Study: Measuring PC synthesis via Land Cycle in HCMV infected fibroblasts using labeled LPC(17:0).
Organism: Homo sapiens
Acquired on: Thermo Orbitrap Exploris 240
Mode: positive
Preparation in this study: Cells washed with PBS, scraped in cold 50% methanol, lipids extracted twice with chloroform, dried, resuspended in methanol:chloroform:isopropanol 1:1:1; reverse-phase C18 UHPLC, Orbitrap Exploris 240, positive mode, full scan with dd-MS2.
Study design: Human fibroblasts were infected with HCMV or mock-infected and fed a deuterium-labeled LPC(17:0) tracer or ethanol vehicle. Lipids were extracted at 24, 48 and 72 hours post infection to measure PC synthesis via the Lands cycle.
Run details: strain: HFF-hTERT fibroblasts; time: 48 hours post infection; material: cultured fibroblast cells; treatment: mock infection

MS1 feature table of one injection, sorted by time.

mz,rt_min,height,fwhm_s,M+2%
490.2282,27.56,6.7e4,32,-
425.1742,27.56,6.1e4,29,-
312.3261,27.57,1.8e5,10,-
400.1813,27.57,1.3e5,72,-
303.3046,27.57,7.2e4,6,-
590.4335,27.60,7.3e4,8,-
425.4464,27.60,6.1e4,6,-
439.4622,27.61,2.9e5,9,6
530.4415,27.61,1.1e5,42,-
360.3238,27.62,3.6e5,9,-
489.3131,27.63,2.3e5,8,6
321.3153,27.63,1.2e5,10,-
405.3000,27.64,5.2e4,13,-
395.2259,27.66,1.1e5,74,-
615.5389,27.66,5.1e4,28,-
441.2976,27.73,3.2e5,13,6
419.3157,27.75,7.0e5,13,6
520.4361,27.75,4.8e5,12,8
366.3731,27.75,2.7e5,9,-
586.5043,27.75,2.1e5,15,-
506.4205,27.75,1.2e5,12,-
535.3969,27.76,5.1e4,33,-
507.3657,27.81,1.7e5,11,-
502.4104,27.82,3.7e5,11,6
587.5078,27.82,9.1e4,12,-
369.3000,27.83,1.6e5,17,-
341.2687,27.83,1.1e5,11,-
